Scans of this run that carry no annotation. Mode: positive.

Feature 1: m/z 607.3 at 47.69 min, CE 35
(606.9 1.000)

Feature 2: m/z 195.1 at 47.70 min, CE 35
(194.6 1.000)

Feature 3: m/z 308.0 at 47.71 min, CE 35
(176.8 0.218), (231.8 0.302), (260.0 0.422), (262.3 0.202), (265.7 1.000)

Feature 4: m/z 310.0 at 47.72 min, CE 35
(233.8 0.024), (250.8 0.088), (263.9 0.041), (282.7 0.102), (291.8 1.000), (292.8 0.242)

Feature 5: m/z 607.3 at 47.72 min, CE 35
(606.9 1.000)

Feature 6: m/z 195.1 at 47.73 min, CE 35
(194.6 1.000)

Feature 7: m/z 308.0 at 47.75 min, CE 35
(205.9 0.372), (234.7 0.656), (271.9 1.000), (280.2 0.363)

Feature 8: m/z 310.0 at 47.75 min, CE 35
(268.9 0.113), (281.7 0.602), (291.8 1.000), (293.2 0.142), (307.3 0.646)

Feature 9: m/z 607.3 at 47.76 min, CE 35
(606.9 1.000)

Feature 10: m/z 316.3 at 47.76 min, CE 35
(298.6 1.000)

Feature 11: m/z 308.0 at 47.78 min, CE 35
(230.8 0.444), (272.2 1.000), (287.8 0.551)

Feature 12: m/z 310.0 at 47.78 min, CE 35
(263.9 0.349), (267.7 0.096), (274.9 0.143), (282.7 0.323), (289.2 0.416), (292.8 1.000)

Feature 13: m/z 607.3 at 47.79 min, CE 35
(606.9 1.000)

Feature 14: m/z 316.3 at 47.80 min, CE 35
(298.7 1.000)

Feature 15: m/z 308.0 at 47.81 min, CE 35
(272.2 0.110), (272.9 0.117), (280.0 0.097), (280.8 0.149), (290.0 1.000), (290.9 0.154)

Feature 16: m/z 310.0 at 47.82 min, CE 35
(183.0 0.032), (251.9 0.146), (268.7 0.026), (281.8 0.027), (291.8 1.000), (292.8 0.494), (301.3 0.273), (303.0 0.054)

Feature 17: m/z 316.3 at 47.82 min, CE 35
(315.8 1.000)

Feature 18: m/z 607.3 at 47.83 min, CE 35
(606.9 1.000)

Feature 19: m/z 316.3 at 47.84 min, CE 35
(315.8 1.000)

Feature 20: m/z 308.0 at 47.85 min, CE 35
(240.8 0.091), (260.1 0.059), (289.7 1.000), (290.7 0.361), (291.7 0.075)

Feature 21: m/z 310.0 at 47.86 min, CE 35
(273.9 0.204), (289.3 0.310), (292.7 1.000), (300.0 0.252)

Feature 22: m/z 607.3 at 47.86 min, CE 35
(606.9 1.000)

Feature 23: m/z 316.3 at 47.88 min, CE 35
(315.8 1.000)

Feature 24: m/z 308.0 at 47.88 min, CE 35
(243.2 0.259), (289.8 1.000)

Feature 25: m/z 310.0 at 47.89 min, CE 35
(259.8 0.631), (264.8 0.193), (265.7 0.255), (268.7 0.140), (281.3 0.942), (297.8 1.000)

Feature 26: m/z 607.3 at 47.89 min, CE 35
(606.9 1.000)

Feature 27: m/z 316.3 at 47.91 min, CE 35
(298.8 1.000)

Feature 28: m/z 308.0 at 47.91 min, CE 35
(265.7 0.505), (289.7 0.497), (290.7 1.000)

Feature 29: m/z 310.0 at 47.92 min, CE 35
(214.0 0.743), (279.3 0.904), (281.7 1.000), (289.2 0.521), (307.0 0.159)

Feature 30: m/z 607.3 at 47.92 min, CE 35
(607.0 1.000)

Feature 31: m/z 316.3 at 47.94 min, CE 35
(315.8 1.000)

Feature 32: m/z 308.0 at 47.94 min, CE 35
(247.8 0.056), (272.0 0.032), (284.8 0.157), (289.7 1.000), (290.7 0.113)

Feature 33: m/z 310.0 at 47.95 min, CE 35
(195.8 0.045), (264.7 0.072), (281.8 0.362), (292.7 1.000)

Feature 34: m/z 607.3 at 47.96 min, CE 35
(606.9 1.000)

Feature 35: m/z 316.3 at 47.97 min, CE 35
(315.9 1.000), (316.8 0.037)

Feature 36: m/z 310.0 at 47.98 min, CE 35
(263.7 0.487), (268.7 0.542), (292.9 1.000), (300.8 0.228)

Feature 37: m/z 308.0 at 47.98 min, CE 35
(203.8 1.000), (249.8 0.945), (267.1 0.321), (272.8 0.679), (278.9 0.258), (289.0 0.221), (290.7 0.659)

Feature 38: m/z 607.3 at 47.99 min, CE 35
(606.9 1.000)

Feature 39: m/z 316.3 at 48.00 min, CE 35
(315.8 1.000), (316.7 0.035)

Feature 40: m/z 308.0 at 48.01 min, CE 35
(248.7 0.281), (266.8 0.297), (287.7 0.809), (290.0 0.649), (290.9 1.000)

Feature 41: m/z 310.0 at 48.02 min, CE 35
(165.8 0.037), (212.2 0.044), (278.1 0.119), (291.7 1.000), (301.2 0.040)

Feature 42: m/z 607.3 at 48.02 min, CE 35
(606.9 1.000)

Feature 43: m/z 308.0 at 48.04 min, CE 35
(172.8 0.165), (272.2 0.329), (288.9 0.425), (290.0 1.000), (290.8 0.463)

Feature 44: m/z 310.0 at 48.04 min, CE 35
(199.8 0.259), (237.3 0.035), (249.8 0.235), (263.8 0.035), (281.7 0.122), (290.9 0.167), (291.7 1.000)

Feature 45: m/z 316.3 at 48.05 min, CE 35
(315.8 1.000)

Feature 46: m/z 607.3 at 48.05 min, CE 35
(606.9 1.000)

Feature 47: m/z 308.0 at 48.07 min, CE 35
(271.9 1.000), (272.9 0.231), (279.7 0.896)

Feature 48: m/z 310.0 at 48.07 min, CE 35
(177.8 0.126), (222.1 0.253), (281.9 0.130), (282.8 0.091), (292.7 1.000)

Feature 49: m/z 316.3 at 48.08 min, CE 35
(298.7 1.000)

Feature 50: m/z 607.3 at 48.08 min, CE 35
(607.0 1.000)

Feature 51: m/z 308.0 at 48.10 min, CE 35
(199.9 0.798), (248.8 0.970), (252.8 1.000), (269.9 0.479), (272.7 0.641)

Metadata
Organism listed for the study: Solanum lycopersicum
Acquired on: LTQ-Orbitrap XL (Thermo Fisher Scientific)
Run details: organism: Solanum lycopersicum; dev stage: stage 4 fruit; cultivar: Micro-Tom; tissue: fruit; ecotype: Micro-Tom
Dataset: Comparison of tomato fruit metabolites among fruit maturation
